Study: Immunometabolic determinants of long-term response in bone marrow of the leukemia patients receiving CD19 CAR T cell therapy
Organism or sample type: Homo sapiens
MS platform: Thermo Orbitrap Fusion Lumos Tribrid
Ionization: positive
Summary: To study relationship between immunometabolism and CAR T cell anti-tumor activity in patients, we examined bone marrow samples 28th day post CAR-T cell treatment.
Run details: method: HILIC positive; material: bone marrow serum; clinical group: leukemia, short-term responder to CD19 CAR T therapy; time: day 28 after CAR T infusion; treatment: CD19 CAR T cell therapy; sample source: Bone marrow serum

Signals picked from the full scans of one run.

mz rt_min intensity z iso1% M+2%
232.0281 1.16 1.6e8 1 9 5
236.1945 1.16 3.5e6 - - -
235.2145 1.16 2.3e6 - - -
346.1220 1.17 2.6e7 1 21 5
249.0540 1.17 1.5e7 1 12 6
198.0583 1.17 1.1e7 1 10 -
126.0913 1.18 7.5e7 1 7 -
524.3707 1.18 3.9e7 1 29 5
366.1171 1.18 2.6e7 1 16 -
152.0706 1.18 2.0e7 1 9 -
224.0632 1.18 9.2e6 - - -
496.3395 1.19 2.7e7 1 29 -
522.3551 1.19 2.2e7 1 24 -
520.3390 1.19 8.6e6 1 26 -
544.3395 1.19 8.0e6 1 31 -
546.3548 1.19 4.8e6 1 28 -
597.1374 1.19 3.2e6 - - -
125.0509 1.19 3.0e6 - - -
267.1804 1.19 2.3e6 - - -
74.0600 1.19 8.6e6 - - -
110.0600 1.19 2.9e6 - - -
98.0963 1.19 2.8e6 - - -
100.0756 1.20 3.5e6 - - -
279.0646 1.24 2.6e6 - - -
262.0380 1.25 2.0e7 1 10 4
235.1700 1.25 6.9e6 - - -
182.0812 1.25 4.3e6 - - -
100.0756 1.25 4.2e6 - - -
299.1392 1.29 3.6e7 1 19 -
585.2698 1.29 1.8e7 1 32 6
584.2627 1.29 8.8e6 - - -
127.0946 1.29 7.7e6 - - -
137.0709 1.29 2.5e6 - - -
283.1077 1.30 3.6e6 1 14 -
299.2582 1.33 4.7e6 1 23 -
263.2370 1.33 2.4e6 1 20 -
296.0701 1.34 1.7e8 1 12 4
366.1171 1.35 2.3e7 1 17 2
224.0631 1.35 8.0e6 1 12 -
469.3884 1.35 6.1e6 1 31 -
281.2475 1.35 5.6e6 1 21 -
125.0510 1.35 2.7e6 1 10 -
258.0907 1.36 1.1e7 1 8 4
279.2318 1.36 8.7e6 1 20 -
577.4819 1.36 3.2e6 1 50 -
251.2006 1.36 2.6e6 - - -
346.1219 1.37 2.8e7 1 17 4
198.0583 1.37 1.2e7 1 8 4
98.0964 1.37 2.7e6 - - -
122.0964 1.38 7.3e6 1 10 -
521.4197 1.40 7.4e6 1 36 -
130.0651 1.41 2.4e6 - - -
184.0605 1.42 2.9e7 1 8 -
166.0499 1.42 4.3e6 1 9 -
367.1203 1.43 3.8e6 - - -
327.1010 1.43 3.7e6 - - -
372.2591 1.43 2.8e6 - - -
300.1014 1.44 4.5e7 1 12 4
214.0896 1.44 5.3e6 1 6 -
285.1234 1.44 2.8e6 - - -
151.0992 1.44 2.3e6 - - -
175.0866 1.45 4.8e6 1 13 -
253.1646 1.45 2.2e6 - - -
154.0863 1.45 8.1e7 1 8 -
126.0914 1.46 3.8e8 1 0 -
171.1128 1.46 9.1e7 1 9 -
127.0945 1.46 2.8e7 1 3 -
98.0964 1.46 1.0e7 1 6 -
340.0720 1.46 2.5e6 1 22 -
100.0757 1.48 3.6e7 1 3 -
169.0972 1.48 3.2e6 1 9 -
125.1073 1.50 5.3e6 1 7 -
195.1227 1.53 1.0e7 1 8 -
151.0965 1.56 4.3e6 1 8 -
123.0552 1.57 4.6e6 1 7 -
181.0721 1.58 2.2e7 1 6 -
239.1489 1.58 5.4e6 1 9 -
213.0982 1.58 2.4e6 - - -
218.0925 1.59 7.2e6 1 12 -
145.0760 1.59 3.4e6 1 12 -
373.1579 1.60 4.3e6 1 19 5
126.0913 1.61 7.6e6 - - -
125.1073 1.61 3.7e6 - - -
300.2017 1.61 2.7e6 1 12 -
83.0603 1.61 2.4e6 - - -
283.1753 1.61 2.3e6 1 14 -
362.1169 1.63 7.9e6 1 17 -
214.0532 1.63 2.7e6 1 10 -
125.1073 1.65 4.3e6 1 8 -
169.0971 1.65 4.1e6 1 9 -
344.2279 1.66 4.2e6 1 16 -
185.1285 1.68 1.1e7 1 10 -
388.2542 1.68 5.0e6 1 18 -
294.1600 1.69 1.7e7 1 18 2
74.0964 1.70 2.5e6 - - -
432.2803 1.72 3.5e6 1 18 -
122.0964 1.73 3.8e6 - - -
122.0964 1.77 4.9e6 - - -
476.3063 1.77 2.4e6 1 22 -
291.1648 1.78 3.0e6 - - -
291.1454 1.81 5.0e8 1 14 1
617.9992 1.86 2.3e6 1 30 -
122.0964 1.92 5.2e6 - - -
130.0651 1.95 2.2e6 - - -
125.1073 1.96 2.7e6 - - -
142.0863 1.96 2.2e6 1 12 -
153.0659 1.97 2.5e7 1 8 -
221.0922 1.97 6.6e6 - - -
269.0994 1.97 2.6e6 1 20 -
187.1078 1.97 2.2e6 - - -
248.1645 1.98 1.3e7 1 16 1
125.1073 2.00 2.6e6 - - -
122.0964 2.01 5.1e6 - - -
154.0498 2.02 6.5e6 - - -
177.0659 2.02 3.7e6 - - -
278.1387 2.03 2.5e6 - - -
122.0964 2.12 5.3e6 - - -
319.1153 2.13 3.0e6 1 9 -
74.0964 2.13 2.3e6 - - -
251.1755 2.14 2.5e6 1 17 -
122.0964 2.16 4.9e6 - - -
96.0444 2.17 1.3e7 1 6 -
275.0891 2.17 4.7e6 1 5 -
125.1073 2.22 3.1e6 - - -
146.0812 2.22 2.7e6 - - -
307.1403 2.23 1.5e7 1 14 2
124.0869 2.24 6.6e6 1 7 -
300.1597 2.27 2.3e6 1 22 -
122.0964 2.28 5.5e6 - - -
116.0705 2.32 2.3e6 1 7 -
218.0925 2.35 1.6e7 1 11 -
116.0705 2.36 2.3e6 - - -
74.0964 2.36 2.2e6 - - -
290.0315 2.38 2.3e6 1 14 -
145.0760 2.39 5.0e6 - - -
122.0964 2.47 5.2e6 - - -
125.1073 2.50 3.1e6 - - -
401.1530 2.50 2.9e6 - - -
122.0964 2.51 5.2e6 - - -
264.1595 2.56 5.7e7 1 16 2
207.0586 2.56 9.1e6 1 11 5
122.0964 2.56 5.4e6 - - -
252.0197 2.56 4.8e6 - - -
210.9931 2.56 2.5e6 - - -
83.0603 2.62 2.2e6 - - -
125.0709 2.63 2.6e6 - - -
74.0964 2.65 2.8e6 - - -
74.0964 2.70 2.8e6 - - -
125.0709 2.74 2.7e6 - - -
122.0964 2.79 5.7e6 - - -
74.0964 2.79 2.7e6 - - -
74.0964 2.92 2.7e6 - - -
125.1073 2.96 2.5e6 - - -
782.5691 2.98 3.3e7 1 49 -
780.5535 3.03 5.1e6 1 49 -
74.0964 3.04 3.0e6 - - -
102.1277 3.08 2.3e6 - - -
74.0964 3.09 3.1e6 1 6 -
125.1073 3.09 2.6e6 - - -
784.5834 3.10 2.0e7 1 45 -
786.5991 3.10 1.4e7 1 46 23
122.0964 3.12 5.6e6 - - -
74.0964 3.12 3.3e6 - - -
122.0964 3.17 5.6e6 - - -
125.1073 3.17 2.7e6 - - -
756.5535 3.18 5.1e6 - - -
760.5828 3.19 2.5e7 1 44 11
758.5690 3.23 5.8e7 1 46 -
757.5569 3.23 2.4e6 - - -
125.0708 3.23 2.2e6 - - -
732.5537 3.32 7.2e6 1 43 18
74.0964 3.32 3.7e6 - - -
122.0964 3.33 5.2e6 - - -
125.0709 3.41 2.3e6 - - -
83.0603 3.41 2.2e6 - - -
74.0964 3.42 4.1e6 - - -
122.0964 3.47 4.9e6 - - -
74.0964 3.48 4.2e6 - - -
125.1073 3.48 3.1e6 - - -
125.0709 3.49 2.4e6 - - -
83.0603 3.49 2.4e6 1 9 -
125.1073 3.56 2.9e6 - - -
151.0614 3.58 2.5e6 - - -
102.1277 3.62 2.6e6 - - -
125.0709 3.65 2.6e6 - - -
125.1073 3.72 2.9e6 - - -
102.1277 3.73 2.8e6 - - -
269.0994 3.74 3.4e6 1 15 -
122.0964 3.75 4.8e6 - - -
83.0603 3.76 2.3e6 - - -
125.0709 3.78 2.5e6 - - -
74.0964 3.79 4.7e6 - - -
307.1403 3.83 2.4e6 - - -
125.1073 3.84 2.7e6 - - -
102.1277 3.91 2.5e6 - - -
114.0612 3.94 3.1e6 - - -
136.0481 3.97 3.5e6 - - -
114.0611 4.00 3.1e6 - - -
122.0963 4.01 4.5e6 - - -
114.0663 4.04 8.5e8 - - -
